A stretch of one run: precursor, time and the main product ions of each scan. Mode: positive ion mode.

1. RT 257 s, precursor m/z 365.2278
363.232 999
245.148 747
207.031 672
175.108 663
266.130 654
264.117 644
266.156 644
277.103 644
254.135 635
89.053 588
221.108 588
225.103 588
132.102 579
165.092 579
355.698 569
358.180 569
240.997 560
125.089 541
182.099 541
121.022 532
171.047 532
171.117 532
181.041 523
223.092 523
227.072 523
121.061 513
251.128 504
349.197 504
152.048 495
327.131 495
221.075 486
267.163 486
188.155 467
233.079 467
363.178 467
216.097 458

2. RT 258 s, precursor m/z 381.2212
379.212 999
305.166 378
215.126 373
191.148 362
272.121 346
93.065 330
363.215 330
260.061 324
362.216 324
262.129 319
203.089 308
277.088 308
333.181 308
121.035 302
243.112 302
309.156 302
199.110 297
306.701 297
187.111 292
253.064 292
291.197 292
331.214 292
321.140 286
194.087 275
99.079 265
379.241 265
99.045 259
237.107 259
304.155 259
347.236 259
349.081 254
379.315 254
253.149 248
265.144 248
185.126 243
209.115 243

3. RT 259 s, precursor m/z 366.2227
366.227 999
364.217 97
319.139 87
207.034 82
257.104 82
299.921 76
129.044 75
265.105 74
267.159 74
289.183 73
348.197 71
213.030 70
351.223 69
189.103 68
229.044 68
269.298 66
347.184 66
275.197 63
336.177 63
345.166 62
313.155 61
324.225 61
162.129 60
252.124 60
295.201 60
281.228 59
236.085 56
266.136 56
319.199 56
328.100 56
235.098 55
297.181 55
280.084 54
364.133 54
217.245 52
256.106 52

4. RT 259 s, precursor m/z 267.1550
267.155 999
212.090 143
97.100 113
190.164 110
173.060 108
225.148 102
169.121 95
98.984 93
191.071 91
199.104 87
105.070 84
249.145 82
174.106 80
179.033 78
225.043 76
221.116 74
171.044 65
185.099 65
221.934 65
243.084 60
85.022 58
240.120 47
167.142 37
187.105 24
231.136 11

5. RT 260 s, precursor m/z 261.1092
261.112 999
243.199 137
228.081 110
75.107 109
174.096 109
220.103 107
203.109 106
228.134 104
253.143 104
183.111 94
229.098 94
167.106 92
183.969 92
205.079 92
253.108 92
187.146 89
95.050 84
226.063 80
185.037 77
201.171 77
241.086 75
223.122 74
199.132 71
217.125 71
252.109 67
121.042 66
153.068 66
153.091 66
106.036 64
198.190 64
209.112 63
152.970 61
188.928 61
120.098 58
147.042 58
135.116 57

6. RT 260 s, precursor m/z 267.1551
267.154 999
239.076 155
165.067 146
235.095 131
174.103 120
180.947 115
243.913 113
251.160 109
110.070 103
161.992 102
226.092 102
242.083 102
121.029 96
180.084 92
97.059 89
193.015 89
255.097 89
201.953 85
203.966 83
256.970 83
98.988 79
183.098 79
151.107 78
189.103 78
228.129 72
171.120 66
117.089 63
227.105 59
205.165 55

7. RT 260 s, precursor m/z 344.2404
308.221 999
326.233 822
344.242 800
251.200 659
280.151 545
182.165 489
94.041 475
158.060 460
139.111 453
163.082 453
187.146 453
327.240 439
238.150 432
245.155 425
310.214 425
137.104 418
265.167 418
271.229 411
149.132 404
177.078 404
292.064 404
191.181 397
208.143 390
252.201 390
169.126 383
228.150 383
76.036 376
95.087 376
325.136 376
212.116 369
201.086 361
223.220 361
233.180 361
267.157 361
177.097 354
214.193 354

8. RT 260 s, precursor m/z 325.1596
325.163 999
323.172 324
239.110 176
282.130 168
111.097 166
203.799 163
317.732 163
107.083 155
109.101 153
196.116 153
219.109 153
277.131 150
323.656 150
109.063 145
136.006 145
289.185 143
137.090 140
131.084 133
240.092 130
258.949 127
183.090 125
312.725 125
323.233 125
179.102 122
155.109 120
265.147 120
285.018 120
286.152 120
323.151 120
163.055 117
165.089 117
292.200 117
323.203 117
155.067 115
251.190 115
265.079 115

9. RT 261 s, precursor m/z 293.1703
293.174 999
183.103 523
187.065 311
121.061 306
149.096 306
257.149 306
123.045 302
277.177 302
131.091 297
188.939 297
227.114 292
252.099 278
223.071 273
229.080 269
232.160 264
247.072 264
95.050 254
184.099 254
203.137 254
256.093 250
121.101 245
173.094 245
207.105 245
285.018 245
176.084 231
226.095 231
235.123 231
265.121 226
178.086 221
211.149 217
251.072 217
107.118 212
137.097 207
275.200 203
182.122 198
190.046 198

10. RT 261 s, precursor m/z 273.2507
212.203 999
273.252 703
263.122 620
214.185 599
99.117 510
161.102 462
188.128 434
227.126 407
231.115 407
255.156 407
213.207 393
245.099 386
220.106 379
209.114 372
111.036 358
255.104 358
153.105 351
201.165 338
181.116 331
193.151 324
199.132 317
215.062 310
139.040 289
229.068 289
231.963 289
175.098 282
207.939 282
208.945 269
153.056 262
182.119 255
233.155 241
235.181 241
233.958 227
239.057 227
254.215 220
174.061 207

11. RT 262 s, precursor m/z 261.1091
261.112 999
220.165 311
241.145 166
238.175 157
229.046 155
137.029 150
202.092 139
228.108 137
139.056 134
245.145 134
251.152 134
152.080 132
221.096 130
100.078 128
146.986 128
235.083 128
254.122 125
125.093 121
210.054 121
237.092 121
259.105 119
190.114 114
200.136 114
253.064 105
144.981 101
168.108 101
233.113 94
222.058 92
81.072 87
201.100 85
219.061 83
137.117 69
233.061 69
137.101 49
245.790 47
119.960 29

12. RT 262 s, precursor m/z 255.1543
245.107 999
236.104 981
227.059 672
209.115 363
240.166 331
244.108 331
93.071 322
109.101 314
237.186 291
153.090 287
123.078 273
235.098 269
97.099 264
111.055 255
245.067 255
99.118 251
173.010 246
189.087 237
210.114 233
147.075 229
210.184 229
92.964 224
165.026 211
143.032 206
249.056 206
156.082 202
165.087 197
237.089 197
237.217 188
209.050 175
253.114 166

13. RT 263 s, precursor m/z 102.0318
88.021 999
79.017 779
97.026 428
91.025 150
100.036 147
83.953 116
79.109 97
84.961 91
90.925 77
91.903 61
98.904 54
97.076 50
80.021 48
88.099 43

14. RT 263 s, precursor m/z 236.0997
149.042 999
227.061 863
169.162 583
171.131 551
199.129 496
126.101 448
228.146 440
159.112 416
153.018 408
217.042 400
224.079 400
115.076 392
109.111 384
179.939 384
209.037 384
153.088 368
203.143 368
185.015 360
191.065 344
208.789 344
218.131 328
210.189 320
198.007 312
217.142 312
234.131 248
153.142 240

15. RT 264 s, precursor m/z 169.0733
148.049 999
155.067 959
127.046 906
158.064 893
141.052 866
146.056 826
132.040 813
123.033 799
139.009 786
130.008 773
151.080 773
91.056 746
81.068 679
97.986 679
136.085 679
135.044 653
133.104 613
157.023 573
110.007 519
161.051 426
164.066 400
148.166 386
158.826 320
128.082 173

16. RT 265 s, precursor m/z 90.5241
88.022 999
79.017 438
80.018 190
88.001 156
79.883 67

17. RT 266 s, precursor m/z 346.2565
328.247 999
310.242 449
109.100 307
235.204 258
329.249 247
113.096 220
123.115 198
271.228 194
121.101 189
76.036 180
151.146 158
195.144 138
253.216 138
272.232 138
221.033 134
105.009 133
127.111 133
311.240 131
314.117 131
217.205 125
236.097 125
320.256 125
145.098 124
97.103 120
229.185 120
135.114 118
167.103 118
225.221 118
194.100 114
254.215 114
289.131 114
95.089 113
117.066 113
133.102 111
295.228 111
187.130 109

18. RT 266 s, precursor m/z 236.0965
236.096 999
125.093 348
206.106 171
192.104 169
107.085 151
194.092 151
204.086 140
149.127 130
213.009 130
97.099 128
195.094 128
214.109 128
223.062 123
199.017 121
215.079 119
120.065 117
218.099 117
219.140 117
121.974 114
136.919 114
228.056 114
196.208 112
133.097 107
190.925 105
123.080 103
227.060 103
161.135 101

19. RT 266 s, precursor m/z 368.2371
368.240 999
366.223 175
84.006 92
143.106 87
93.063 85
343.039 85
325.157 83
237.070 79
248.111 79
268.130 79
302.104 76
135.111 75
349.070 75
99.043 74
80.945 72
111.043 72
274.147 72
300.159 71
327.102 71
239.131 70
269.125 70
309.142 70
100.074 68
233.116 68
235.083 68
111.076 67
139.115 67
227.138 67
222.130 66
328.028 65
167.106 63
183.066 62
205.110 62
209.046 62
289.164 62
336.374 62

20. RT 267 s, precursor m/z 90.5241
88.021 999
79.018 453
90.527 400
88.517 200
81.519 190
88.123 73

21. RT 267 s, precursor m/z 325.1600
325.162 999
299.139 128
83.086 110
101.060 104
198.066 102
323.190 101
253.092 99
323.251 99
187.051 96
256.109 93
175.116 91
231.956 91
245.179 89
289.184 89
189.144 88
270.154 88
280.127 86
291.237 86
222.156 85
240.117 85
241.046 85
265.173 85
265.250 85
307.190 85
265.137 81
205.119 80
147.083 78
229.134 78
251.164 78
257.104 78
263.151 78
309.152 78
129.091 75
259.035 73
267.260 72
291.179 70

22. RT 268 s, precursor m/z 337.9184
102.093 999
291.142 876
170.080 851
127.111 789
313.123 777
165.123 740
185.101 715
279.009 703
279.155 703
300.904 690
95.086 678
225.162 666
236.097 654
329.160 641
262.999 617
303.145 617
273.093 604
209.068 592
321.209 592
200.119 555
250.147 555
211.094 542
219.138 542
319.216 542
149.066 530
323.154 518
263.154 506
336.189 506
167.111 493
187.002 493
308.089 493
150.088 481
321.143 469
295.122 456
283.203 444
107.089 432

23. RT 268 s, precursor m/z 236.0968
236.097 999
227.057 815
209.047 663
211.099 591
212.083 583
170.070 536
169.056 512
215.094 496
133.101 464
161.056 464
195.022 448
234.092 448
172.121 440
209.091 416
202.089 408
202.109 408
212.951 408
125.100 392
189.122 392
192.940 392
233.079 360
215.059 352
226.107 352
218.146 336
227.093 328
151.033 304
152.950 304
230.975 296
218.111 216

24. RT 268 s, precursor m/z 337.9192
337.923 999
336.183 218
291.237 210
336.228 204
310.277 167
298.193 141
256.125 137
167.059 135
234.144 124
108.053 116
121.042 114
183.068 112
320.673 112
147.104 110
263.154 108
291.183 108
163.081 106
295.187 104
301.208 104
208.094 102
128.008 100
151.143 100
155.146 100
319.207 98
313.073 96
238.184 90
311.136 90
123.082 84
211.091 82
272.206 82
241.909 80
318.161 80
320.249 77
151.104 75
271.133 75

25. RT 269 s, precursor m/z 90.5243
79.016 999
88.022 783
87.000 236
79.082 98

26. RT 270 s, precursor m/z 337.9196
337.921 999
262.151 154
161.104 150
123.120 145
311.171 141
220.944 137
84.083 135
95.082 135
141.051 130
269.125 130
99.079 128
107.085 128
125.064 126
149.056 126
139.040 124
175.116 124
333.653 124
302.172 120
322.257 116
206.941 113
334.162 113
302.203 111
163.147 109
169.038 107
187.102 105
227.141 105
330.143 105
321.204 103
283.190 101
187.149 98
319.252 96
329.254 96
336.195 96
275.205 94
165.968 92
197.120 92

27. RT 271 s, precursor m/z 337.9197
337.921 999
183.119 152
133.101 150
141.086 140
197.078 140
184.103 138
320.185 136
209.120 134
280.090 134
290.100 131
319.153 131
321.227 131
134.097 127
152.082 125
293.237 125
162.088 122
135.081 118
192.043 118
227.116 118
316.686 118
217.189 116
223.062 113
228.095 113
243.170 113
293.159 113
299.118 111
167.074 109
336.228 109
151.114 104
278.138 104
131.072 102
179.072 102
205.124 102
326.669 102
336.157 102
147.078 100

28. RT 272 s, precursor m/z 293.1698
293.172 999
255.125 701
123.049 682
170.124 663
270.295 663
253.108 643
249.077 577
270.138 547
103.078 538
275.172 528
183.097 509
107.082 500
213.160 490
251.167 490
221.143 480
277.210 480
233.146 471
236.090 471
247.137 461
281.137 461
109.098 451
153.124 451
154.044 451
238.190 451
249.215 442
235.128 432
274.097 432
165.130 423
183.979 423
81.068 413
207.947 413
221.092 413
244.074 403
165.089 375
179.038 375
250.969 375

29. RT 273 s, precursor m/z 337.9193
235.092 999
275.077 934
193.070 921
183.111 856
297.105 843
159.070 817
295.136 817
147.111 804
215.146 791
179.104 727
232.062 727
248.208 727
327.692 727
337.918 727
173.117 714
219.094 714
209.126 701
181.080 687
317.168 687
199.062 675
121.066 662
281.173 662
307.102 662
165.130 649
229.073 649
317.083 649
318.211 636
199.168 623
249.071 623
123.128 610
191.109 610
220.158 597
161.124 584
223.175 584
336.257 584
287.169 558

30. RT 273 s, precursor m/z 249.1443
249.145 999
228.098 585
200.110 513
93.071 393
165.962 383
125.059 331
186.991 326
217.101 310
225.079 305
237.095 305
166.070 290
222.106 290
235.049 290
235.107 269
153.060 248
145.100 238
236.088 238
227.072 233
143.022 223
169.129 223
218.976 217
182.995 197
109.067 171
199.064 78

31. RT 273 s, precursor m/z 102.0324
79.017 999
88.021 542
100.032 260
99.019 126
87.996 112
82.062 94
91.015 92
97.028 80
84.961 76
80.080 64
88.058 57
81.014 50
91.049 48
91.094 48
91.036 36
82.111 30
90.017 30

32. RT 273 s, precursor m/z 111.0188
97.027 999
88.001 580
100.010 580
99.011 563
109.021 563
107.011 546
111.017 546
79.017 504
96.005 504
88.022 478
106.015 418
97.012 410
99.948 350
92.110 299
100.952 290

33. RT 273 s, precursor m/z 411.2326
411.233 999
409.258 267
395.243 257
353.280 244
393.212 234
261.098 228
123.072 218
391.213 218
215.138 202
310.277 202
129.084 199
377.136 199
378.134 195
123.003 189
242.141 189
249.147 189
337.125 185
294.244 179
114.096 176
311.118 176
321.161 176
359.261 176
409.353 176
163.073 172
364.223 172
126.088 169
135.079 169
311.080 169
394.053 169
243.071 166
274.166 166
313.158 166
147.051 163
191.057 160
221.109 160
279.102 160

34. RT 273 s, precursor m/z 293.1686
293.170 999
123.041 278
225.043 262
95.051 242
218.099 238
230.105 234
121.101 226
262.106 218
105.072 214
118.021 214
137.064 214
183.098 214
253.108 210
211.131 198
260.083 198
240.104 194
247.131 194
215.132 190
192.938 186
205.030 182
269.121 178
177.126 166
235.202 166
235.137 163
249.901 147
273.011 131
195.125 115
251.126 103
265.004 95
265.876 63
223.133 59
223.800 55
236.143 55

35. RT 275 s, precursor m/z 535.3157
533.307 999
393.210 572
133.081 506
311.164 506
475.280 481
267.150 469
281.207 445
307.159 432
376.228 432
511.520 414
491.282 408
533.218 408
160.050 390
262.116 390
235.128 384
403.256 384
253.086 378
447.271 378
283.109 372
532.802 372
335.214 365
362.729 365
308.100 353
209.051 347
283.084 347
501.257 347
511.292 347
245.204 341
282.122 341
484.205 341
117.059 335
153.004 335
164.078 335
295.153 335
299.174 335
405.125 335

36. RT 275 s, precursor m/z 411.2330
411.237 999
409.236 649
309.173 355
135.077 350
373.239 345
91.056 335
393.232 330
183.057 325
249.125 314
367.185 309
185.131 299
233.079 294
281.004 289
191.101 284
224.104 279
365.238 279
389.130 279
195.097 274
209.115 274
191.181 269
292.267 269
303.149 269
140.088 264
357.242 264
394.697 264
409.266 264
143.067 259
199.073 259
363.206 249
295.078 243
372.170 243
273.156 238
281.064 238
335.222 238
344.201 238
250.184 233

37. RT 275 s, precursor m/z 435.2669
435.273 999
433.258 301
264.988 99
247.146 95
265.125 92
424.133 92
167.108 88
335.316 88
133.101 85
161.099 85
405.256 82
433.309 82
292.155 81
348.141 81
197.131 80
287.203 80
427.674 80
95.081 78
236.142 78
139.042 77
251.054 77
135.083 76
177.047 76
271.195 76
277.133 76
398.228 76
275.152 74
320.159 73
333.204 71
362.118 71
419.274 71
125.024 69
259.179 67
149.134 66
232.132 66
389.240 66

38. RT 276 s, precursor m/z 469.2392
469.240 999
467.228 196
267.116 131
467.257 111
410.756 108
137.099 107
298.836 95
377.205 94
221.107 92
377.178 91
450.749 91
234.049 89
300.166 89
216.149 88
315.055 88
139.054 86
163.062 86
341.213 86
181.121 85
233.067 85
243.058 85
271.177 85
137.061 83
219.088 83
367.348 83
185.015 82
251.156 82
179.112 81
225.097 81
372.212 81
453.258 81
466.317 81
107.048 79
123.044 79
238.070 79
223.160 78

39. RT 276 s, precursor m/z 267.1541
157.128 999
255.027 962
247.127 937
218.114 874
204.091 749
147.114 737
205.113 700
248.133 687
112.085 662
201.953 637
212.069 637
251.206 600
192.896 587
245.107 587
123.051 575
162.025 575
94.074 550
207.127 512
249.143 512
100.125 425
251.161 425
245.135 375
234.098 175
202.038 162
256.131 150

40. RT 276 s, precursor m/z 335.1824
335.180 999
298.162 245
161.132 225
257.189 222
317.182 219
203.074 215
171.101 209
318.229 206
95.053 196
137.062 196
164.114 196
149.095 189
291.162 186
316.222 186
189.100 183
243.207 183
279.787 183
99.075 176
121.098 173
333.201 173
97.062 166
254.109 166
189.018 163
152.986 160
222.916 157
317.927 157
314.141 153
270.187 150
171.120 147
238.098 147
289.132 147
179.032 144
237.033 140
315.204 140
148.086 137
179.064 137

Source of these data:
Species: Homo sapiens
MS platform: maXis
Extract: ethanol-water (1:1)
Time: 4 months after first collection (Time2)
Material: hand skin swab
Method: maXis Impact, ESI positive
Data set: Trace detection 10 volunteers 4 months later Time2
